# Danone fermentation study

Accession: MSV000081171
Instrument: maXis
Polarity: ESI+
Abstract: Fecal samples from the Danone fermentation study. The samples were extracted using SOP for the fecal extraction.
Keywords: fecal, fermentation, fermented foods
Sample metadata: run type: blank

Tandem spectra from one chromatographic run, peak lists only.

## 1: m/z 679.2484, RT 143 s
(130.1496 3)
(210.8984 3)
(289.7328 3)
(293.0112 4)
(337.1039 57)
(338.1085 13)
(365.1367 100)
(366.1396 23)
(370.8941 2)
(424.9026 4)
(449.3652 3)
(467.9009 3)
(603.1895 3)
(628.5380 3)

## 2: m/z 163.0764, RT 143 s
(105.0348 26)
(117.0654 5)
(139.9754 4)
(148.0557 10)
(158.0007 6)
(163.0763 100)

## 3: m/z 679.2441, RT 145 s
(273.0668 4)
(313.0981 3)
(337.1047 66)
(338.1057 14)
(365.1357 100)
(365.6661 4)
(366.1388 16)
(392.8527 4)
(449.8603 4)
(471.1311 4)
(489.7863 4)
(502.6020 5)
(505.0409 5)
(510.7729 5)

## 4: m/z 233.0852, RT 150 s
(90.9782 4)
(105.0344 11)
(129.0269 4)
(136.9317 4)
(145.0119 3)
(197.0177 6)
(205.0470 5)
(209.0711 5)
(215.0224 5)
(233.0813 100)

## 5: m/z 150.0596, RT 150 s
(77.0367 10)
(105.0330 100)
(122.0330 9)
(126.9709 16)
(128.0178 8)
(131.9733 11)
(133.0250 11)
(150.0625 93)

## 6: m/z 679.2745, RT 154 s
(259.9179 3)
(299.0217 3)
(337.1040 44)
(338.0748 4)
(338.1097 12)
(339.1152 3)
(339.1923 3)
(364.3203 3)
(365.0879 6)
(365.1377 100)
(366.0786 3)
(366.1389 19)
(518.9906 3)
(651.5732 3)

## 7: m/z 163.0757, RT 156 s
(90.9792 5)
(98.9619 6)
(104.9579 3)
(105.0322 36)
(118.0271 5)
(125.0025 3)
(135.0414 4)
(149.0712 3)
(151.0412 5)
(152.0390 5)
(163.0778 100)

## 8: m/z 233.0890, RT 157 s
(77.0368 34)
(95.0480 23)
(98.9896 24)
(105.0305 100)
(144.9858 28)
(160.9854 33)
(179.0031 62)
(187.0263 33)
(196.9747 40)
(207.0144 25)
(207.0600 30)
(209.0658 82)
(211.0332 25)
(215.0282 24)

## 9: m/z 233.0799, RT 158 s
(105.0319 11)
(136.9334 3)
(172.9546 4)
(175.0625 3)
(179.0089 4)
(197.0127 12)
(209.0582 7)
(215.0194 9)
(215.1306 4)
(218.0652 4)
(229.0347 3)
(233.0807 100)

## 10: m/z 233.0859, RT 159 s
(105.0320 100)
(106.8563 29)
(134.9426 21)
(160.9883 30)
(170.0559 38)
(197.0090 48)
(209.0654 66)
(215.0188 70)

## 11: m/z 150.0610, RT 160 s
(77.0376 17)
(89.0607 15)
(105.0346 99)
(106.0343 26)
(122.0599 17)
(150.0640 100)

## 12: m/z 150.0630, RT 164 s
(78.9018 6)
(95.0515 7)
(105.0346 100)
(106.0288 7)
(120.9787 6)
(126.9746 10)
(132.0063 5)
(137.0860 8)
(150.0622 49)

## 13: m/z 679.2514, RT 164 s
(215.0219 5)
(229.0160 4)
(337.1056 67)
(338.1105 25)
(365.0654 5)
(365.1365 100)
(366.1380 23)
(366.8400 5)
(367.1457 9)
(511.4588 4)
(604.9599 4)
(615.0024 4)
(657.9990 4)
(662.9225 4)

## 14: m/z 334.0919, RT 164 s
(96.0925 4)
(105.0335 18)
(149.0371 5)
(149.0602 100)
(150.0647 14)
(179.0015 3)
(203.0381 4)
(215.0233 5)
(227.2025 3)
(232.9722 3)
(263.0801 3)
(272.8784 4)
(294.9585 3)
(334.0901 5)

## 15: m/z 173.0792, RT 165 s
(90.9006 9)
(116.9620 9)
(126.9964 6)
(130.0614 6)
(131.8864 5)
(132.9327 9)
(133.9276 10)
(141.0125 6)
(149.0081 11)
(150.0153 51)
(151.9386 10)
(163.0237 7)
(171.0106 11)
(173.0774 100)

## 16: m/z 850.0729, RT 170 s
(138.0578 8)
(236.9554 8)
(317.9400 7)
(337.1028 19)
(338.1065 7)
(451.8841 8)
(468.4342 8)
(574.4705 9)
(688.3909 7)
(691.3658 7)
(807.5757 7)
(807.9298 7)
(808.0036 100)
(809.0176 17)

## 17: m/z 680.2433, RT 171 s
(139.0435 2)
(283.1164 3)
(315.0433 3)
(337.1034 57)
(337.7150 2)
(338.1035 13)
(365.1360 100)
(366.1386 27)
(368.1476 3)
(371.8610 3)
(383.0254 2)
(398.8921 3)
(571.2250 2)
(583.4637 2)

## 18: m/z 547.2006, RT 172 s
(233.0776 14)
(238.9587 5)
(337.1067 100)
(337.8843 6)
(338.1084 10)
(426.9505 5)
(436.9993 6)
(451.0540 8)
(451.4912 5)
(455.8279 5)
(471.0138 6)
(526.5102 7)
(527.0115 5)
(527.5056 5)

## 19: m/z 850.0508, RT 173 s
(319.9305 11)
(337.1044 9)
(365.1366 7)
(413.1276 7)
(451.9465 9)
(485.0417 8)
(494.4268 7)
(579.0991 7)
(655.9695 17)
(675.9854 10)
(752.5488 7)
(808.0021 100)
(809.0018 25)
(850.0449 36)

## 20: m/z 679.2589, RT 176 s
(163.0715 5)
(337.0372 4)
(337.1024 42)
(338.1060 9)
(340.2044 4)
(365.0374 3)
(365.1355 100)
(365.2038 3)
(366.1381 19)
(367.1513 5)
(414.1310 4)
(432.9155 4)
(589.1631 4)
(618.1366 4)

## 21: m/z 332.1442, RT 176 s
(105.0329 11)
(121.0311 2)
(149.0605 100)
(150.0649 11)
(165.0961 3)
(169.0183 2)
(172.9526 4)
(194.0950 3)
(197.0142 2)
(248.9036 3)
(251.1156 2)
(275.1207 3)
(293.0696 2)
(306.9880 3)

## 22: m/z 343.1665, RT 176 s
(105.0335 14)
(106.0332 5)
(149.0518 3)
(150.1018 2)
(151.1300 3)
(163.0753 100)
(164.0767 16)
(172.9572 5)
(177.0949 3)
(183.0657 3)
(230.0073 2)
(230.0808 4)
(336.8648 4)
(341.2671 3)

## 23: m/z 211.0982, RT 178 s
(105.0332 23)
(106.0423 10)
(134.0112 8)
(149.0598 100)
(150.0671 5)
(151.1165 11)
(171.0108 7)
(178.9989 6)
(187.0287 5)
(192.1095 7)
(199.0442 5)

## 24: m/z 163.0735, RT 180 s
(99.0437 6)
(105.0330 59)
(136.9518 8)
(140.0611 7)
(143.9986 8)
(151.0128 6)
(163.0748 100)

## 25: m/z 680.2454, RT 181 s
(160.9836 3)
(208.0785 4)
(216.0358 5)
(232.9139 4)
(254.9666 4)
(285.0572 3)
(337.1051 48)
(338.1062 14)
(365.0924 4)
(365.1357 100)
(366.1367 14)
(485.9746 3)
(551.3350 3)
(633.0709 4)

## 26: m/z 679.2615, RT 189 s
(232.1725 2)
(271.0269 3)
(329.9998 2)
(337.1035 41)
(338.1099 12)
(340.2551 2)
(359.9911 2)
(365.1368 100)
(366.1425 28)
(367.1400 3)
(378.8347 2)
(415.6552 2)
(462.7279 2)
(576.8619 3)

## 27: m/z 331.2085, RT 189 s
(105.0345 9)
(149.0596 100)
(150.0638 8)
(185.0829 4)
(195.0140 3)
(245.1413 3)
(273.9016 3)
(282.9644 3)
(286.0755 5)
(293.0037 3)
(296.9311 4)
(309.9984 3)
(329.1922 4)
(331.2107 94)

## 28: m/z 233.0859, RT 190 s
(105.0330 100)
(106.0385 22)
(109.0980 33)
(167.9344 35)
(178.9995 23)
(185.9614 24)
(192.9773 17)
(197.0074 71)
(204.9502 22)
(210.9589 23)
(218.0676 23)
(229.9473 37)

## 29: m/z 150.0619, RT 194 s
(99.0008 7)
(103.9343 13)
(105.0339 100)
(106.0359 7)
(124.9552 5)
(125.0097 10)
(132.0047 17)
(150.0643 53)

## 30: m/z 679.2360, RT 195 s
(97.0283 3)
(197.0172 3)
(274.9117 3)
(295.0943 3)
(337.1082 45)
(337.2226 3)
(338.1071 5)
(339.1028 4)
(346.9127 3)
(365.0401 5)
(365.0812 5)
(365.1386 100)
(366.1403 24)
(638.0374 3)

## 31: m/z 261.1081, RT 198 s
(105.0345 6)
(134.9791 6)
(135.0121 7)
(169.0574 6)
(177.0081 7)
(179.0007 11)
(188.0300 7)
(195.0487 8)
(196.9647 12)
(197.1317 7)
(200.9851 6)
(258.0782 5)
(261.1114 100)

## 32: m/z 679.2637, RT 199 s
(149.0651 4)
(178.9989 6)
(244.1142 4)
(337.1069 68)
(338.1023 17)
(365.1368 100)
(366.1440 19)
(367.1425 8)
(379.4092 3)
(417.0755 3)
(450.8466 3)
(507.5348 3)
(543.8014 3)
(576.5047 3)

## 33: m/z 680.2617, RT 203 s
(149.0649 5)
(179.0155 4)
(280.2499 4)
(337.1053 77)
(338.1058 15)
(339.1099 5)
(365.1364 100)
(366.1445 16)
(388.8499 4)
(409.4373 5)
(415.1123 5)
(478.5526 4)
(638.9122 4)
(651.5297 4)

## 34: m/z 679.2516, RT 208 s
(267.0443 3)
(306.9696 3)
(337.1056 39)
(338.1112 15)
(339.1207 3)
(365.1368 100)
(366.1400 24)
(367.1428 4)
(424.9489 2)
(464.7202 2)
(501.9705 3)
(578.9459 3)
(601.0707 3)
(614.5303 4)

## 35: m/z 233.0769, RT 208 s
(99.9873 3)
(105.0352 9)
(118.9200 3)
(163.0759 3)
(179.0004 7)
(197.0112 4)
(209.0651 13)
(210.0359 3)
(215.0218 6)
(233.0786 100)

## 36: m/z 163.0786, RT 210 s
(84.9604 4)
(101.0067 5)
(105.0352 14)
(124.9794 7)
(126.9553 5)
(128.0483 7)
(139.9854 7)
(160.0770 5)
(163.0756 100)

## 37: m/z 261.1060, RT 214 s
(85.0658 7)
(105.0329 19)
(172.9988 7)
(189.9311 5)
(190.9652 7)
(195.9673 6)
(202.9831 8)
(211.0091 10)
(251.0024 9)
(254.9945 14)
(261.1086 100)

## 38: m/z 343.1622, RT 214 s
(105.0333 32)
(106.0410 4)
(117.0679 4)
(163.0757 100)
(164.0798 12)
(194.9002 3)
(195.1023 3)
(197.0124 3)
(215.0284 3)
(218.9661 3)
(225.0273 3)
(254.0200 3)
(265.0800 4)
(266.0600 3)

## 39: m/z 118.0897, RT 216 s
(76.9334 5)
(115.5010 11)
(118.0865 100)

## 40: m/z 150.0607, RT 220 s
(93.0201 13)
(105.0338 100)
(106.0353 20)
(122.0180 14)
(124.0099 10)
(132.0071 8)
(134.0997 7)
(150.0638 75)

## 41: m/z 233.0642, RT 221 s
(103.0391 36)
(105.0328 100)
(151.0329 24)
(178.9972 32)
(197.0090 50)
(209.0648 60)
(210.0102 37)
(210.0416 29)
(215.0223 91)

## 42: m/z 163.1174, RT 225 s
(95.0100 72)
(105.0334 100)
(118.9413 36)
(140.0597 79)
(145.1066 45)

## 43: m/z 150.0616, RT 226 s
(97.0146 14)
(97.9927 15)
(105.0316 100)
(106.0334 12)
(121.0996 9)
(129.0399 15)
(150.0638 90)

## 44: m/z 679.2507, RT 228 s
(127.1245 3)
(225.1132 2)
(281.0024 3)
(337.1032 35)
(338.1094 19)
(365.0613 3)
(365.1367 100)
(366.1057 3)
(366.1410 26)
(367.1394 5)
(443.0111 2)
(509.3749 2)
(538.4255 3)
(619.0417 2)

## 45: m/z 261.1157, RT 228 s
(117.0023 60)
(177.0378 57)
(185.9971 77)
(186.1504 77)
(189.0862 77)
(215.0586 63)
(216.1072 51)
(216.9664 63)
(240.0073 89)
(246.9223 66)
(250.9689 100)

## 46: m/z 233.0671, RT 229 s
(83.0138 35)
(84.9597 38)
(105.0341 99)
(144.9719 27)
(152.9479 45)
(161.0008 44)
(179.0004 36)
(192.9761 22)
(197.0122 47)
(211.9432 22)
(215.0248 100)
(216.1713 29)
(218.0717 36)
(225.0631 37)

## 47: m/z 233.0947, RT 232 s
(105.0317 38)
(154.9763 20)
(175.0681 24)
(178.9995 54)
(194.9507 28)
(197.0149 100)
(197.1129 33)
(207.0032 34)
(209.0690 27)
(214.9161 31)
(215.0177 29)
(229.9800 40)

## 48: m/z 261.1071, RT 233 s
(189.1619 7)
(200.0406 6)
(215.0199 8)
(225.1111 11)
(233.1268 7)
(237.0657 9)
(244.9131 5)
(247.0889 7)
(256.9205 8)
(261.1107 100)

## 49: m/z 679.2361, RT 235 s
(219.0503 3)
(255.7471 5)
(267.0508 4)
(337.1035 42)
(338.1118 6)
(365.1371 100)
(366.1080 9)
(366.1392 25)
(516.7720 4)
(517.7854 5)
(580.5654 5)
(611.0712 5)
(638.0476 4)
(660.5668 3)

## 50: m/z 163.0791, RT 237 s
(89.0483 6)
(105.0349 59)
(107.0504 4)
(118.0246 8)
(135.0806 22)
(152.0780 9)
(153.0408 6)
(153.9477 6)
(160.0249 5)
(163.0758 100)

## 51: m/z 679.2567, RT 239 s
(226.9843 3)
(335.0527 3)
(337.1046 66)
(338.1100 12)
(348.9634 3)
(365.1372 100)
(366.1377 26)
(411.1784 3)
(502.7671 4)
(570.4507 5)
(584.5360 3)
(585.2597 3)
(602.8523 3)
(637.3637 3)

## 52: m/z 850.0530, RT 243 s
(245.9381 7)
(272.1318 7)
(319.9476 9)
(321.1894 6)
(359.9392 11)
(402.7014 6)
(500.0192 6)
(563.9503 6)
(655.9636 6)
(675.9711 8)
(707.4702 6)
(808.0012 100)
(813.3027 7)
(850.0412 16)

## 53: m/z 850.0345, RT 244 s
(83.0487 7)
(133.0646 7)
(157.8924 11)
(337.0984 9)
(418.9590 8)
(433.3937 9)
(675.9783 15)
(690.4578 8)
(693.9890 9)
(761.5095 8)
(771.9326 8)
(796.1398 8)
(808.0008 100)
(809.0086 14)

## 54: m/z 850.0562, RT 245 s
(222.0616 8)
(227.1446 7)
(236.9607 8)
(301.1857 7)
(328.0493 8)
(516.9391 9)
(585.4481 8)
(675.9772 8)
(694.0007 12)
(740.8892 8)
(748.9109 7)
(807.9958 100)
(808.9942 18)
(850.0583 31)

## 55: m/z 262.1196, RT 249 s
(105.0323 85)
(160.9850 48)
(176.9758 52)
(182.9865 88)
(190.9664 73)
(197.0143 64)
(203.0011 67)
(207.0566 88)
(211.0138 79)
(216.0186 61)
(239.0374 58)
(242.8961 48)
(256.9804 100)

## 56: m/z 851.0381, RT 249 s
(209.1218 11)
(235.9727 12)
(246.8945 9)
(247.9290 11)
(271.0284 9)
(337.1071 10)
(341.9081 10)
(368.9941 12)
(467.2869 12)
(561.4247 10)
(661.8513 11)
(675.9864 16)
(808.0006 100)
(809.0026 53)

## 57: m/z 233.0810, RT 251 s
(105.0340 13)
(112.9935 6)
(179.0036 4)
(188.0501 4)
(189.0932 5)
(193.0168 6)
(197.0122 7)
(207.9756 4)
(208.8360 3)
(223.0516 4)
(233.0782 100)

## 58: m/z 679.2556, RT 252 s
(104.9127 4)
(267.0311 3)
(319.0197 3)
(337.0388 6)
(337.1071 74)
(338.1050 11)
(365.1348 100)
(366.1404 23)
(412.1968 4)
(421.9321 5)
(542.9525 4)
(567.3643 4)
(622.9618 4)
(638.0527 4)

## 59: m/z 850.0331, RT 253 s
(282.8205 13)
(306.8934 14)
(350.9577 15)
(543.9678 11)
(581.5272 11)
(583.9734 18)
(675.9879 14)
(692.9514 11)
(769.3154 13)
(808.0021 100)
(808.9996 12)
(810.0054 12)
(820.6144 12)
(837.7582 13)

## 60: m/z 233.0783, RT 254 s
(99.9898 3)
(105.0321 13)
(145.1068 3)
(165.0607 3)
(168.9822 6)
(170.0536 4)
(175.0233 4)
(197.0136 3)
(207.0555 4)
(209.0660 4)
(211.1251 5)
(215.0233 5)
(216.0328 3)
(233.0775 100)

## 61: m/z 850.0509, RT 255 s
(175.9919 8)
(215.1451 10)
(245.9346 14)
(337.0732 10)
(411.9362 11)
(417.8204 12)
(489.0971 8)
(583.9807 10)
(595.0844 8)
(620.9006 14)
(675.9863 17)
(807.9951 100)
(808.9974 11)
(850.0595 13)

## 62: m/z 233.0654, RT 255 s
(105.0319 100)
(149.0579 26)
(161.9982 35)
(179.0001 25)
(193.0086 39)
(197.0108 21)
(197.9771 27)
(207.0522 29)
(209.0293 19)
(209.0656 67)
(211.9429 22)
(215.0223 31)
(227.9678 23)

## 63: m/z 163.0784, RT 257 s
(79.0228 5)
(105.0329 57)
(106.0412 11)
(106.8740 5)
(117.0687 6)
(139.9798 7)
(147.0493 6)
(163.0766 100)

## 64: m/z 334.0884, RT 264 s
(105.0310 10)
(121.1026 4)
(143.9753 5)
(149.0136 3)
(149.0589 100)
(150.0613 9)
(160.9923 6)
(179.0040 4)
(197.0112 6)
(267.9941 5)
(284.7814 4)
(286.0977 5)
(325.1984 5)
(331.8541 4)

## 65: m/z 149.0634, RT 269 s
(105.0078 1)
(105.0335 12)
(108.9527 2)
(130.9798 1)
(136.9317 1)
(149.0597 100)

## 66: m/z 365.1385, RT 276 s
(106.0376 2)
(106.8987 2)
(117.9961 2)
(198.0072 2)
(239.0957 2)
(263.0762 2)
(288.2252 3)
(291.9855 2)
(300.8784 4)
(317.0981 2)
(333.0196 2)
(349.2194 2)
(351.2207 2)
(365.1347 100)

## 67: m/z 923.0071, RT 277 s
(175.9910 5)
(245.9363 6)
(247.9328 15)
(319.9326 5)
(321.9270 13)
(341.9377 6)
(433.9439 8)
(453.9486 9)
(545.9557 6)
(565.9623 21)
(677.9762 40)
(789.9905 52)
(790.9897 10)
(923.0106 100)

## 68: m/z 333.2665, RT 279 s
(105.0342 10)
(149.0599 100)
(150.0670 9)
(159.0280 6)
(164.9873 4)
(187.1305 3)
(197.0101 7)
(201.1458 5)
(242.9853 4)
(261.2258 4)
(290.9021 4)
(301.7123 4)
(317.0834 6)
(330.9216 4)

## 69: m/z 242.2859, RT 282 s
(82.0284 9)
(105.0335 8)
(112.0762 16)
(164.1424 8)
(164.9823 12)
(176.9445 9)
(191.0645 7)
(205.1248 6)
(217.0158 6)
(223.1987 8)
(242.2829 100)

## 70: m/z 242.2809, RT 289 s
(99.0430 7)
(106.0333 5)
(136.9308 15)
(155.1165 11)
(167.0525 6)
(182.1257 9)
(189.0044 6)
(190.9630 5)
(195.9579 8)
(198.1487 7)
(207.1400 6)
(218.0009 9)
(221.8787 7)
(242.2838 100)

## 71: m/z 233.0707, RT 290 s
(95.0779 30)
(185.1302 31)
(192.8811 31)
(197.0104 100)
(199.0437 54)
(201.1158 46)
(201.9285 33)
(209.0661 70)
(213.0720 41)
(218.0673 50)

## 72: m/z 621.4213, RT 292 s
(118.9213 7)
(232.8873 7)
(287.0592 8)
(337.1049 15)
(340.0560 10)
(342.0187 9)
(344.8509 9)
(393.9725 7)
(408.0143 7)
(420.9466 9)
(445.0816 8)
(558.9030 9)
(561.9902 8)
(621.4133 100)

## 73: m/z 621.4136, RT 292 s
(163.0004 3)
(197.0439 3)
(214.8800 5)
(265.9509 3)
(294.9009 4)
(337.0977 4)
(337.8068 3)
(350.9525 3)
(365.1979 4)
(456.0057 4)
(575.8108 3)
(580.5295 3)
(601.4614 5)
(621.4180 100)

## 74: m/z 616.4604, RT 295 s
(133.9714 49)
(175.1402 53)
(200.9366 49)
(246.9864 49)
(263.0428 76)
(339.9738 73)
(408.7869 59)
(485.5129 53)
(544.0444 67)
(544.9367 49)
(561.3730 67)
(575.4799 59)
(599.4224 71)
(599.4520 100)

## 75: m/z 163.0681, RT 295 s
(84.9564 36)
(105.0338 100)
(135.0414 47)
(135.9400 24)
(139.9876 53)

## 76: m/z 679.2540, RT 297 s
(98.9829 3)
(134.0907 3)
(291.0939 3)
(336.1018 4)
(337.1012 66)
(338.1161 9)
(365.0729 4)
(365.1375 100)
(366.1421 16)
(367.1081 4)
(367.1439 9)
(372.8670 3)
(615.2868 3)
(655.9174 3)

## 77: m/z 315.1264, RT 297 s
(105.0334 13)
(107.0755 3)
(149.0597 100)
(150.0630 14)
(313.2350 3)

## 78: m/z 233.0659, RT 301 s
(99.9907 37)
(105.0354 56)
(137.1294 47)
(158.9318 32)
(160.9928 34)
(173.0898 34)
(179.0093 54)
(186.0744 36)
(190.1601 34)
(197.0126 100)
(211.0305 56)
(211.9111 32)
(215.0197 70)
(231.2550 37)

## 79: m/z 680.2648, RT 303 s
(204.8634 4)
(280.9747 5)
(335.0211 4)
(337.1046 48)
(338.1038 6)
(347.0540 4)
(365.1368 100)
(366.1384 35)
(367.1369 7)
(530.9061 4)
(534.9717 5)
(595.1985 5)
(615.1139 5)
(621.9996 5)

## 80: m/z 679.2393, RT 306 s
(217.1452 3)
(318.9655 4)
(334.0966 4)
(337.1045 32)
(338.1077 16)
(365.1354 100)
(366.1382 21)
(366.1855 5)
(458.0089 5)
(480.0823 4)
(500.9257 4)
(509.0526 4)
(615.3087 4)
(640.9802 5)

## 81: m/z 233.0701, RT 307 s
(105.0328 96)
(151.0413 48)
(157.1236 75)
(179.0015 50)
(194.9234 48)
(196.9931 65)
(215.0216 100)
(216.0188 44)
(218.8866 35)

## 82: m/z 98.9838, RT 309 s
(77.9952 5)
(87.0044 9)
(89.0033 4)
(96.0082 4)
(97.0110 5)
(98.9842 100)

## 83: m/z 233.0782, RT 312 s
(77.0394 6)
(151.0277 4)
(165.0186 5)
(178.9952 6)
(197.0169 5)
(200.0942 6)
(209.0646 12)
(211.9471 6)
(215.1382 7)
(218.0732 17)
(233.0753 100)

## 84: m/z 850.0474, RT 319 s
(98.9854 8)
(189.1308 10)
(454.9960 12)
(530.4065 9)
(546.1010 11)
(554.8647 9)
(673.0118 9)
(675.9760 15)
(799.2572 8)
(807.8994 9)
(808.0020 100)
(808.5933 8)
(808.9773 10)
(850.0362 13)

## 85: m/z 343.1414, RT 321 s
(95.0865 7)
(105.0360 43)
(149.0568 6)
(163.0417 6)
(163.0763 100)
(164.0833 30)
(255.0755 6)
(266.8712 9)
(289.9662 9)
(309.0072 7)
(311.0618 12)
(318.9120 12)
(341.2692 11)
(341.3277 6)

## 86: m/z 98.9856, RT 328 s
(87.0045 13)
(96.0024 4)
(98.9835 100)

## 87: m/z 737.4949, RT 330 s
(151.9888 85)
(311.0015 100)
(311.9309 60)
(326.8805 90)
(386.8198 55)
(426.2237 85)
(464.7997 62)
(468.1302 55)
(544.7789 57)
(545.1559 55)
(589.0522 87)
(650.1228 60)
(658.7217 67)
(700.9406 78)

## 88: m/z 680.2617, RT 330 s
(139.0934 3)
(162.9521 3)
(262.9547 6)
(288.8624 3)
(337.1058 68)
(338.1035 9)
(339.1196 8)
(365.0560 3)
(365.1372 100)
(366.1066 4)
(366.1393 17)
(368.1201 4)
(503.1105 3)
(556.9791 4)

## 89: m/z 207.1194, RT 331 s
(105.0383 14)
(136.9320 17)
(148.0861 26)
(160.9606 17)
(165.1144 100)
(166.0682 17)
(166.0948 21)
(178.9964 19)

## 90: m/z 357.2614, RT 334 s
(155.1759 5)
(158.9368 5)
(163.0736 19)
(201.0301 5)
(240.2676 7)
(261.9700 5)
(315.1718 8)
(327.9166 6)
(355.2260 6)
(355.2849 19)
(357.2606 100)

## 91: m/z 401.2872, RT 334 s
(129.0200 17)
(163.0765 10)
(183.0367 6)
(185.0790 6)
(218.9916 6)
(249.0673 6)
(259.1556 7)
(288.8639 8)
(303.1215 6)
(336.8615 6)
(353.9767 6)
(355.9953 8)
(399.0726 12)
(401.2826 100)
